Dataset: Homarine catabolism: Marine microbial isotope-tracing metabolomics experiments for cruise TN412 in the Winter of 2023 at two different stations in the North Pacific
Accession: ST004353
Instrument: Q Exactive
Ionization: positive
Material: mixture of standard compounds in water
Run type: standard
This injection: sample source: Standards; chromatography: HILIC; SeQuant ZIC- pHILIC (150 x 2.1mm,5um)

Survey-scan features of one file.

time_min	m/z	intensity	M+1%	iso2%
0.50	127.112	3.6e4	-	-
0.50	151.098	3.2e4	-	-
0.53	149.117	4.1e4	-	-
0.54	141.114	3.7e4	-	-
0.54	233.112	3.1e4	-	-
0.56	178.123	5.7e4	-	-
0.57	95.044	6.7e4	-	-
0.57	97.040	3.1e4	-	-
0.57	125.090	3.0e4	-	-
0.59	60.065	4.2e4	-	-
0.59	94.546	3.9e4	-	-
0.61	91.030	1.1e5	-	-
0.65	217.089	3.5e4	-	-
0.65	429.279	3.4e4	-	-
0.65	116.071	3.2e4	-	-
0.67	115.076	3.7e4	-	-
0.67	171.138	3.7e4	-	-
0.67	329.280	3.6e4	-	-
0.67	152.047	3.1e4	-	-
0.68	148.087	3.0e4	-	-
0.70	88.113	1.1e5	-	-
0.70	112.175	5.5e4	-	-
0.72	95.050	5.5e4	-	-
0.72	213.931	3.4e4	-	-
0.73	103.087	2.3e5	-	-
0.73	112.087	2.0e5	-	-
0.73	119.082	1.6e5	-	-
0.73	126.103	1.0e5	-	-
0.73	139.098	4.8e4	-	-
0.73	105.045	4.7e4	-	-
0.73	101.035	3.2e4	-	-
0.75	104.071	3.1e5	-	-
0.75	112.051	5.3e4	-	-
0.78	100.064	5.3e4	-	-
0.78	72.069	4.4e4	-	-
0.78	102.034	4.0e4	-	-
0.79	100.051	3.6e4	-	-
0.81	96.089	3.5e5	-	-
0.82	152.047	3.5e4	-	-
0.82	111.039	3.0e4	-	-
0.82	343.296	3.0e4	-	-
0.87	474.201	4.4e4	-	-
0.87	420.146	3.0e4	-	-
0.90	111.805	4.7e4	-	-
0.92	104.071	3.4e5	-	-
0.92	112.051	3.7e4	-	-
0.92	112.025	3.2e4	-	-
0.92	108.058	3.1e4	-	-
0.93	112.175	4.5e4	-	-
0.96	105.045	4.2e4	-	-
0.99	166.046	3.0e4	-	-
1.04	315.301	3.3e4	-	-
1.05	142.098	4.0e4	-	-
1.12	106.053	3.3e4	-	-
1.12	384.358	3.1e4	-	-
1.13	76.040	4.3e4	-	-
1.13	100.064	4.0e4	-	-
1.13	235.921	3.1e4	-	-
1.16	103.087	2.7e5	-	-
1.16	112.087	2.3e5	-	-
1.16	119.082	2.1e5	-	-
1.16	126.103	1.2e5	-	-
1.16	87.092	1.1e5	-	-
1.16	115.087	5.0e4	-	-
1.16	163.098	3.5e4	-	-
1.19	105.045	3.8e4	-	-
1.21	94.547	3.3e4	-	-
1.22	540.375	1.9e5	30	-
1.22	584.400	3.5e4	-	-
1.22	85.040	3.3e4	-	-
1.24	112.421	4.3e4	-	-
1.27	103.087	2.7e5	-	-
1.27	126.103	1.1e5	-	-
1.27	87.092	1.0e5	-	-
1.27	415.212	3.9e4	-	-
1.27	101.108	3.2e4	-	-
1.29	564.143	1.0e5	30	18
1.29	112.051	5.0e4	-	-
1.30	112.421	5.2e4	-	-
1.30	112.175	5.0e4	-	-
1.30	105.045	4.2e4	-	-
1.32	96.045	3.5e4	-	-
1.33	179.093	4.4e4	-	-
1.35	256.166	3.3e4	-	-
1.36	279.159	4.4e4	-	-
1.36	460.270	3.6e4	-	-
1.36	592.173	3.5e4	-	-
1.38	101.060	1.0e5	-	-
1.38	292.155	3.3e4	-	-
1.38	387.180	3.1e4	-	-
1.39	100.051	3.3e4	-	-
1.39	98.985	3.3e4	-	-
1.39	223.097	3.1e4	-	-
1.41	328.125	4.1e4	-	-
1.41	404.207	3.8e4	-	-
1.41	97.065	3.4e4	-	-
1.42	306.191	8.4e4	-	-
1.44	265.056	6.5e4	-	-
1.44	283.067	5.1e4	-	-
1.44	338.056	4.6e4	-	-
1.44	105.045	3.9e4	-	-
1.45	460.149	2.8e5	29	16
1.45	437.074	2.7e5	17	14
1.45	415.091	9.9e4	-	-
1.45	459.056	8.0e4	-	-
1.45	133.032	7.1e4	-	-
1.45	112.421	4.6e4	-	-
1.45	69.045	3.3e4	-	-
1.47	205.144	1.0e5	-	-
1.47	222.170	8.2e4	-	-
1.47	356.156	7.7e4	-	-
1.47	265.954	5.4e4	-	-
1.47	191.118	4.8e4	-	-
1.47	94.547	3.5e4	-	-
1.47	492.324	3.1e4	-	-
1.48	267.952	4.8e4	-	-
1.48	481.037	3.0e4	-	-
1.50	394.244	9.4e4	-	-
1.50	276.144	7.9e4	-	-
1.50	293.179	5.1e4	-	-
1.50	239.149	3.3e4	-	-
1.50	138.103	3.2e4	-	-
1.50	226.180	3.1e4	-	-
1.51	285.140	5.3e4	-	-
1.53	248.113	2.2e5	-	-
1.53	85.065	1.5e5	-	-
1.53	262.129	7.4e4	-	-
1.53	357.189	6.3e4	-	-
1.53	362.181	3.3e4	-	-
1.54	396.259	1.7e5	-	-
1.54	116.079	1.5e5	-	-
1.54	71.050	1.3e5	-	-
1.54	261.133	9.9e4	-	-
1.54	158.154	9.5e4	-	-
1.54	129.055	9.0e4	-	-
1.54	322.223	6.8e4	-	-
1.54	236.149	6.6e4	-	-
1.54	169.086	4.5e4	-	-
1.54	101.024	4.5e4	-	-
1.54	231.123	4.3e4	-	-
1.54	201.112	3.5e4	-	-
1.54	348.165	3.5e4	-	-
1.54	303.144	3.4e4	-	-
1.56	248.149	3.0e5	13	-
1.56	251.185	2.7e5	-	-
1.56	380.228	2.3e5	18	-
1.56	234.097	1.8e5	-	-
1.56	292.175	1.6e5	-	-
1.56	268.212	1.5e5	-	-
1.56	278.160	1.5e5	-	-
1.56	217.160	1.4e5	27	-
1.56	175.179	8.9e4	-	-
1.56	266.242	7.6e4	-	-
1.56	366.176	4.8e4	-	-
1.56	218.139	4.8e4	-	-
1.56	169.050	3.5e4	-	-
1.56	408.223	3.5e4	-	-
1.56	127.075	3.0e4	-	-
1.57	264.181	3.5e5	13	-
1.57	225.196	3.5e5	15	-
1.57	190.108	2.9e5	10	-
1.57	173.081	2.4e5	-	-
1.57	335.207	2.2e5	23	-
1.57	241.105	1.3e5	-	-
1.57	204.123	1.0e5	-	-
1.57	291.180	9.4e4	-	-
1.57	187.097	9.3e4	-	-
1.57	394.207	9.2e4	-	-
1.57	277.155	7.6e4	-	-
1.57	113.060	7.1e4	-	-
1.57	279.093	5.2e4	-	-
1.57	232.154	4.1e4	-	-
1.57	247.181	3.3e4	-	-
1.57	320.134	3.2e4	-	-
1.57	276.182	3.2e4	-	-
1.59	151.097	1.5e5	-	-
1.59	206.102	8.5e4	-	-
1.59	336.238	7.8e4	-	-
1.59	241.134	5.8e4	-	-
1.59	229.141	5.1e4	-	-
1.59	348.202	4.9e4	-	-
1.59	254.136	4.1e4	-	-
1.59	228.232	3.9e4	-	-
1.59	219.123	3.7e4	-	-
1.59	148.087	3.4e4	-	-
1.59	199.097	3.2e4	-	-
1.61	252.217	1.7e5	-	-
1.61	198.185	5.9e4	-	-
1.61	155.070	5.1e4	-	-
1.61	252.189	4.3e4	-	-
1.61	200.128	3.8e4	-	-
1.61	118.123	3.7e4	-	-
1.61	222.134	3.6e4	-	-
1.61	145.122	3.1e4	-	-
1.62	250.165	1.8e5	-	-
1.62	366.212	1.4e5	26	-
1.62	227.089	1.2e5	-	-
1.62	216.123	9.4e4	-	-
1.62	378.176	4.3e4	-	-
1.62	187.060	3.3e4	-	-
1.62	123.044	3.0e4	-	-
1.64	246.134	1.9e5	-	-
1.64	201.076	1.8e5	-	-
1.64	103.039	1.4e5	-	-
1.64	225.189	1.2e5	-	-
1.64	89.060	8.6e4	-	-
1.64	209.042	8.4e4	-	-
1.64	165.195	7.8e4	-	-
1.64	338.181	7.0e4	-	-
1.64	107.071	6.5e4	-	-
1.64	197.165	5.9e4	-	-
1.64	205.107	5.3e4	-	-
1.64	109.102	5.0e4	-	-
1.64	172.097	4.3e4	-	-
1.64	99.045	4.1e4	-	-
1.64	405.199	4.0e4	-	-
1.64	338.217	3.5e4	-	-
1.64	377.192	3.3e4	-	-
1.64	96.045	3.0e4	-	-
1.65	336.165	2.5e5	21	-
1.65	239.089	2.2e5	-	-
1.65	102.055	1.8e5	-	-
1.65	180.160	8.3e4	-	-
1.65	264.144	5.9e4	-	-
1.65	341.121	3.5e4	-	-
1.65	482.282	3.3e4	-	-
1.67	103.087	1.8e5	-	-
1.67	285.131	1.8e5	13	-
1.67	245.113	7.2e4	-	-
1.67	129.091	6.8e4	-	-
1.67	197.117	4.9e4	-	-
1.67	99.075	4.4e4	-	-
1.67	115.087	3.8e4	-	-
1.67	154.086	3.1e4	-	-
1.68	257.100	2.0e5	-	-
1.68	380.192	6.1e4	-	-
1.68	68.050	3.0e4	-	-
1.70	280.176	2.7e5	-	-
1.70	151.179	8.0e4	-	-
1.70	97.065	3.6e4	-	-
1.70	112.076	3.3e4	-	-
1.70	163.098	3.1e4	-	-
1.70	112.025	3.0e4	-	-
1.71	324.202	8.6e4	-	-
1.71	112.421	5.0e4	-	-
1.71	358.234	3.4e4	-	-
1.71	362.023	3.4e4	-	-
1.71	105.070	3.1e4	-	-
1.71	186.113	3.0e4	-	-
1.73	225.073	1.0e5	-	-
1.73	158.081	1.0e5	-	-
1.73	229.172	7.3e4	-	-
1.73	306.155	7.3e4	-	-
1.73	88.048	7.2e4	-	-
1.73	157.134	6.8e4	-	-
1.73	128.071	6.3e4	-	-
1.73	362.181	5.5e4	-	-
1.73	94.546	4.7e4	-	-
1.74	188.092	2.5e5	-	-
1.74	334.186	6.1e4	-	-
1.74	164.093	3.8e4	-	-
1.76	293.097	5.1e4	-	-
1.76	249.133	3.3e4	-	-
1.77	243.084	1.5e5	-	-
1.77	327.105	5.0e4	-	-
1.77	171.065	3.9e4	-	-
1.77	142.123	3.7e4	-	-
1.77	431.086	3.4e4	-	-
1.77	167.093	3.0e4	-	-
1.79	322.150	3.0e5	14	-
1.79	156.138	2.0e5	-	-
1.79	128.107	1.2e5	-	-
1.79	73.065	7.6e4	-	-
1.79	307.186	6.2e4	-	-
1.79	230.140	5.4e4	-	-
1.79	275.139	5.0e4	-	-
1.79	139.098	4.9e4	-	-
1.79	432.995	4.6e4	-	-
1.79	105.045	4.4e4	-	-
1.79	99.075	3.4e4	-	-
1.79	179.093	3.0e4	-	-
1.81	327.031	3.6e5	11	9
1.81	135.102	6.4e4	-	-
1.81	150.113	3.7e4	-	-
1.82	132.132	2.4e5	-	-
1.82	136.157	2.1e5	-	-
1.82	349.013	8.8e4	-	-
1.82	148.097	7.0e4	-	-
1.82	285.200	5.8e4	-	-
1.82	367.023	5.0e4	-	-
1.82	117.102	4.4e4	-	-
1.82	286.180	3.0e4	-	-
1.84	147.065	3.0e5	-	-
1.84	101.024	2.4e5	-	-
1.84	129.055	2.4e5	-	-
1.84	300.093	1.2e5	-	-
1.84	328.125	1.1e5	-	-
1.84	182.222	7.3e4	-	-
1.84	387.144	3.9e4	-	-
1.84	151.042	3.5e4	-	-
1.84	142.098	3.4e4	-	-
1.84	115.123	3.3e4	-	-
1.84	299.062	3.3e4	-	-
1.85	283.067	7.7e4	-	-
1.85	229.107	5.2e4	-	-
1.85	199.097	4.4e4	-	-
1.85	144.928	3.2e4	-	-
1.87	219.123	1.8e5	-	-
1.87	137.082	9.9e4	-	-
1.87	297.095	7.3e4	-	-
1.87	241.105	5.4e4	-	-
1.87	247.118	4.7e4	-	-
1.87	320.134	3.8e4	-	-
1.87	180.102	3.6e4	-	-
1.87	72.045	3.2e4	-	-
1.87	286.212	3.2e4	-	-
1.88	264.181	1.4e5	-	-
1.88	173.081	7.2e4	-	-
1.88	355.934	3.5e4	-	-
1.90	275.113	1.3e5	-	-
1.90	119.082	1.3e5	-	-
1.90	290.269	5.3e4	-	-
1.90	310.186	3.8e4	-	-
1.90	76.040	3.4e4	-	-
1.90	171.138	3.2e4	-	-
1.91	127.075	5.1e4	-	-
1.91	105.045	3.9e4	-	-
1.91	111.117	3.7e4	-	-
1.91	369.135	3.7e4	-	-
1.91	335.978	3.4e4	-	-
1.91	405.200	3.2e4	-	-
1.94	169.050	3.3e4	-	-
1.94	143.107	3.1e4	-	-
1.96	248.095	8.8e4	-	-
1.96	226.180	5.0e4	-	-
1.97	257.100	2.7e5	10	-
1.97	252.144	2.0e5	18	-
1.97	311.103	1.1e5	-	-
1.97	134.081	8.0e4	-	-
1.97	307.122	4.3e4	-	-
1.97	112.175	4.1e4	-	-
1.97	343.296	3.9e4	-	-
1.97	136.097	3.9e4	-	-
1.97	153.139	3.8e4	-	-
1.97	392.288	3.3e4	-	-
1.97	122.097	3.2e4	-	-
1.97	446.847	3.1e4	-	-
1.99	71.050	1.2e5	-	-
1.99	239.149	4.1e4	-	-
1.99	358.234	3.6e4	-	-
1.99	384.359	3.3e4	-	-
1.99	402.883	3.1e4	-	-
1.99	129.957	3.1e4	-	-
2.00	102.055	4.0e4	-	-
2.02	263.050	4.3e4	-	-
2.03	144.102	4.8e4	-	-
2.03	171.065	3.4e4	-	-
2.05	306.155	4.2e4	-	-
2.05	319.895	3.3e4	-	-
2.05	215.128	3.1e4	-	-
2.07	133.050	2.6e5	-	-
2.07	103.087	1.6e5	-	-
2.07	135.102	1.1e5	-	-
2.07	152.128	1.1e5	-	-
2.07	82.538	7.6e4	-	-
2.07	117.091	7.2e4	-	-
2.07	121.065	5.3e4	-	-
2.07	112.421	4.0e4	-	-
2.07	292.908	3.8e4	-	-
2.07	329.223	3.7e4	-	-
2.08	125.071	3.2e5	-	-
2.08	111.092	2.9e5	-	-
2.08	84.056	2.9e5	-	-
2.08	126.066	2.9e5	-	-
2.08	113.071	2.6e5	-	-
2.08	175.098	2.6e5	-	-
2.08	152.082	2.6e5	-	-
2.08	166.098	2.4e5	-	-
2.08	165.114	2.4e5	-	-
2.08	135.067	2.3e5	-	-
2.08	108.056	2.2e5	-	-
2.08	232.119	2.2e5	-	-
2.08	109.076	2.2e5	-	-
2.08	117.066	2.1e5	-	-
2.08	207.124	2.1e5	-	-
2.08	102.067	2.0e5	-	-
2.08	148.087	2.0e5	-	-
2.08	138.066	2.0e5	-	-
2.08	138.103	1.7e5	-	-
2.08	128.082	1.7e5	-	-
2.08	205.108	1.6e5	-	-
2.08	191.093	1.6e5	-	-
2.08	89.072	1.6e5	-	-
2.08	111.056	1.6e5	-	-
2.08	139.087	1.5e5	-	-
2.08	87.092	1.5e5	-	-
2.08	127.087	1.5e5	-	-
2.08	115.087	1.5e5	-	-
2.08	218.104	1.5e5	-	-
2.08	114.066	1.3e5	-	-
